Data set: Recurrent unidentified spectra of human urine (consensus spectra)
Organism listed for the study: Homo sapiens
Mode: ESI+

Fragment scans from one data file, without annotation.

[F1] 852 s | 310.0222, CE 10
strong (>30%): 268.9955 287.0059
medium (5-30%): 269.0331 305.0165 310.0215
weak (<5%): 225.0051 243.0159 286.9332

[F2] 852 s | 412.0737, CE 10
strong (>30%): 412.0739
medium (5-30%): 247.0748
weak (<5%): 74.0871 89.0240 178.2143 207.1017 208.1044 219.0792 226.1958 236.1276 309.8451 332.1258 389.3083 394.1204

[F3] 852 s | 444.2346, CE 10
strong (>30%): 268.2025 444.2355
medium (5-30%): 399.0952 403.0934
weak (<5%): 79.9666 163.9571 241.9868 310.2863 310.3076 313.2719 317.0681 347.7542 402.0668 439.8460

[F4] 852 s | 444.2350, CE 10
strong (>30%): 268.2025 444.2348
medium (5-30%): 426.1947
weak (<5%): 111.0060 124.9062 305.0877 336.0281

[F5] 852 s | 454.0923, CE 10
strong (>30%): 296.0701 454.0917
medium (5-30%): 99.0551 178.2281 207.7946 277.1544 278.1581 390.1703 413.0764 431.0878 449.5105
weak (<5%): 257.7512 294.3188 356.0448

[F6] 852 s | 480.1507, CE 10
strong (>30%): 304.1185 480.1498

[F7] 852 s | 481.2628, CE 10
strong (>30%): 481.2629
weak (<5%): 121.1156 123.0335 161.8514 178.2248 207.1486 274.2469 305.0574 315.2646 319.2263 334.0531 363.6572 366.3848 421.1510

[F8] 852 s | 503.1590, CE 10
strong (>30%): 503.1590
medium (5-30%): 327.1266
weak (<5%): 81.9311 92.0947 108.9673 155.8663 231.9560 246.7934 267.0899 281.0522 299.0624 306.2535 347.6502 423.9092

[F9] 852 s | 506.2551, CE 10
strong (>30%): 506.2540
medium (5-30%): 178.2283
weak (<5%): 83.0337 86.0365 159.0949 175.1711 182.7955 228.9694 236.2602 270.0971 283.8763 328.7037 335.0663

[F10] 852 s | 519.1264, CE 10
strong (>30%): 519.1263
medium (5-30%): 241.0313
weak (<5%): 74.0062 103.9404 113.8823 120.0771 125.0857 168.1694 178.2286 277.0544 285.2811 294.8497 402.1451 480.9404

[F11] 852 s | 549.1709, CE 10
strong (>30%): 549.1707
weak (<5%): 473.2598

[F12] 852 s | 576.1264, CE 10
strong (>30%): 576.1264
weak (<5%): 94.8877 177.8103 189.2062 230.1438 335.1526 398.9084 400.0945 463.6865 509.6699 568.8710 572.7744 573.0963

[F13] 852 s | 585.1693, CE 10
strong (>30%): 384.1924
medium (5-30%): 55.9321 62.9090 75.0264 169.1204 171.7885 330.1485 353.3017 364.1653 419.2842 434.0434 449.1980 505.2127
weak (<5%): 154.8627

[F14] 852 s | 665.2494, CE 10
strong (>30%): 336.1092 544.2291 665.2483
medium (5-30%): 60.9725 220.9668 265.2888 298.2847 342.1490 451.8559 481.5461 507.4208 596.9393 624.1627 636.0778

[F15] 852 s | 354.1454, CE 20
strong (>30%): 354.1453
weak (<5%): 178.0861 269.0951 308.9005 331.9167

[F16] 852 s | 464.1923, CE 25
strong (>30%): 213.0913 389.1235

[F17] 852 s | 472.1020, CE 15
strong (>30%): 296.0701
medium (5-30%): 178.2245 296.1853 348.6836 412.0731
weak (<5%): 276.0890 300.0513 334.1349 422.9804

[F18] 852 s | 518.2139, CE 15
strong (>30%): 52.9022 78.9109 79.9133 89.1109 95.0144 99.8731 190.8913 218.2332 305.8656 324.1706 324.2130 334.9534 387.3659 479.0759

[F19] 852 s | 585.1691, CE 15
strong (>30%): 384.1923
medium (5-30%): 178.2287 209.1284 330.1491

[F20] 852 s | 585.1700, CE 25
strong (>30%): 384.1926
medium (5-30%): 185.2034 209.1286
weak (<5%): 61.9393 81.1058 191.1490 458.2162

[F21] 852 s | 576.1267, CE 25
strong (>30%): 400.0943
medium (5-30%): 576.1262

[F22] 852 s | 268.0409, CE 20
strong (>30%): 240.0459
medium (5-30%): 198.0242 226.0191 244.8861
weak (<5%): 223.0195

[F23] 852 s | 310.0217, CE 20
strong (>30%): 225.0058 243.0164 268.9955 287.0061 305.0170
medium (5-30%): 178.2269 211.0279 241.0010 251.0227 269.0330 269.0943 286.9319 287.0431 287.1052

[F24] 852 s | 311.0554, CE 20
strong (>30%): 251.0227 269.0334
medium (5-30%): 226.0034 287.0439 288.0040 306.0152
weak (<5%): 269.9942 283.1692

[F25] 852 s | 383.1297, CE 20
strong (>30%): 207.0996
medium (5-30%): 383.1331

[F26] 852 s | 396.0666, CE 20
strong (>30%): 220.0334
medium (5-30%): 176.0693 221.0023 221.0363 221.0779

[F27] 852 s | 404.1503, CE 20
strong (>30%): 345.1123 363.1230 381.1336
medium (5-30%): 214.9176 229.0809 232.9280 238.0385 250.9388 363.0399

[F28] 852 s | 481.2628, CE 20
strong (>30%): 481.2628
weak (<5%): 62.9430 137.9102 344.6639 366.2786 368.3094 378.0687 421.1463 439.7751 453.8344

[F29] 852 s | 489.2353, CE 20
strong (>30%): 489.2348
medium (5-30%): 107.1151 114.0662 204.9263 207.1020 261.1237 278.1101 295.9943 296.0707 313.1614 317.7878 401.0345 440.6583 473.3253

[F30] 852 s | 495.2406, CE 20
strong (>30%): 495.2413
medium (5-30%): 178.2281
weak (<5%): 53.0144 89.9140 133.0677 168.8619 249.8190 260.1537 306.9273 319.1516 370.2445 379.3177 387.3468 433.0850

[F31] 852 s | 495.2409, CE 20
strong (>30%): 495.2411
weak (<5%): 123.0426 177.8647 194.8159 250.9258 257.7381 350.0091 419.9526 435.1037

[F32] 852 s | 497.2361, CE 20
strong (>30%): 497.2366
medium (5-30%): 286.1882
weak (<5%): 55.9654 83.0590 93.0398 135.9534 140.8948 182.9922 267.1422 285.1092 321.1686 491.7406

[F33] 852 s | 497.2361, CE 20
strong (>30%): 497.2362
medium (5-30%): 286.1889 321.1686
weak (<5%): 76.9061 79.9415 253.7127 288.3065

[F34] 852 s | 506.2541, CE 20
strong (>30%): 506.2537
medium (5-30%): 144.1018 203.0482 312.0768
weak (<5%): 71.0507 83.0569 129.0539 196.9550 204.1234 254.9341 294.0650 408.0173 450.1752 481.0630

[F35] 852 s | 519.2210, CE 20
strong (>30%): 199.0214 343.1883 519.2199
medium (5-30%): 178.2274 281.0509 299.0621
weak (<5%): 212.1379 267.0768 295.1840 298.7565 325.9180 344.9767 423.7684 479.5347

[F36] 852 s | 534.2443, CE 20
strong (>30%): 534.2447
weak (<5%): 91.0707 156.0765 177.8310 178.0572 265.9718 299.9669 331.9548 358.1282 358.1672 416.9852 488.2380 492.9252 519.2670

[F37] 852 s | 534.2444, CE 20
strong (>30%): 534.2443
weak (<5%): 109.9769 117.1081 125.1616 156.0768 217.9136 229.1225 395.2619 430.9548 497.2632

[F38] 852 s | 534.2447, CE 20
strong (>30%): 534.2446
weak (<5%): 70.8830 103.0388 133.0858 156.0765 178.2148 183.7956 209.7856 226.0914 327.9731 373.0761 391.0337 412.6790 452.1417

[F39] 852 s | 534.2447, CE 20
strong (>30%): 534.2451
weak (<5%): 78.0119 148.9031 156.0767 157.1994 163.9641 178.2288 185.8582 201.2542 238.7742 358.1633 482.3619 496.8723 505.9712

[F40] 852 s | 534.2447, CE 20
strong (>30%): 534.2455
weak (<5%): 59.0255 64.0224 154.1720 156.0771 178.2251 217.9343 232.9975 265.1635 327.1505 350.7191 436.3111 450.1714 511.8639

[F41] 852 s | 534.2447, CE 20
strong (>30%): 534.2449
weak (<5%): 53.9925 89.9199 104.0710 156.0770 178.2260 185.2054 204.1869 213.2103 295.3334 345.3521 408.0257 409.3523 488.2396

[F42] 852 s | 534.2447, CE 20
strong (>30%): 534.2444
weak (<5%): 89.9942 104.8466 136.9955 154.0054 156.0765 211.1501 211.2596 212.9366 218.9597 225.1376 314.9598 351.1390 529.1763

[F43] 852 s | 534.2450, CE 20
strong (>30%): 534.2447
weak (<5%): 54.9467 71.9613 90.0194 102.0901 111.0202 119.0039 156.0769 215.0817 288.2535 416.8743 426.3434 452.7057 456.2514

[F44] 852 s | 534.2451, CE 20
strong (>30%): 534.2449
weak (<5%): 55.0669 103.0389 112.0415 133.0859 149.9200 203.1931 272.7637 287.2893 363.2523 451.1574 494.9276 510.2671

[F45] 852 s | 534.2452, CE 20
strong (>30%): 534.2448
weak (<5%): 73.9626 142.9128 156.0771 188.8979 203.2127 228.2054 240.1650 253.0239 365.1381 464.3403 468.2059 480.2068 490.3398

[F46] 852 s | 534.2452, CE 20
strong (>30%): 534.2450
weak (<5%): 97.8977 106.8640 157.0674 178.9943 226.8279 270.7373 358.1293 484.7708

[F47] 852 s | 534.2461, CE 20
strong (>30%): 534.2453
weak (<5%): 54.0100 62.8931 73.0840 124.1585 137.0670 171.1618 173.1340 179.0828 274.9294 295.0482 304.0291 405.9659

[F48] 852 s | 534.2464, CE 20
strong (>30%): 534.2455
weak (<5%): 66.0879 156.0770 158.1265 183.8555 186.8591 203.1539 216.0316 221.2005 251.7326 316.2926 320.0775 354.9677 421.6750

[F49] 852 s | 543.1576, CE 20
strong (>30%): 543.1580
weak (<5%): 61.0752 153.9815 177.1322 265.0218 266.1403 336.7056 343.8381 346.0882 416.6512 422.9209 439.0728

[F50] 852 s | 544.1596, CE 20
strong (>30%): 544.1570
weak (<5%): 64.9708 65.0048 103.1367 183.8220 236.0297 281.2803 369.0424 370.0501 429.0603 471.1214 476.9300 491.2797

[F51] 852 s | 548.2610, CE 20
strong (>30%): 548.2609
weak (<5%): 60.0859 65.0141 114.0662 116.9038 170.0928 184.7980 192.0147 202.9730 214.0842 344.6825 396.1345 415.8370 522.9122

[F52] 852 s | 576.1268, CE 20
strong (>30%): 400.0943 576.1265

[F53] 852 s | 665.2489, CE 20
strong (>30%): 544.2291
medium (5-30%): 118.8869 148.9720 160.0758 211.1443 303.1297 323.7070 336.1086 349.6682 359.0422 368.1970 442.2576 489.2712 509.1968

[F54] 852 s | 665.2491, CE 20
strong (>30%): 544.2289
medium (5-30%): 160.0758 211.1441 336.1082 368.1963

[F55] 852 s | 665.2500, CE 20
strong (>30%): 336.1082 544.2298
medium (5-30%): 160.0758 211.1442 342.1487 368.1971

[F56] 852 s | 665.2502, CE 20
strong (>30%): 336.1086 544.2299
medium (5-30%): 160.0760 211.1437 368.1974
weak (<5%): 342.1476

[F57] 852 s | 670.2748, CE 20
strong (>30%): 114.0663
medium (5-30%): 178.2246 432.1335

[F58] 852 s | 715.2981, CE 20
strong (>30%): 539.2676
medium (5-30%): 715.2999

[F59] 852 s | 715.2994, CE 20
strong (>30%): 539.2675
medium (5-30%): 178.2256 715.2986

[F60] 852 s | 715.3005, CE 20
strong (>30%): 539.2679
medium (5-30%): 715.2982
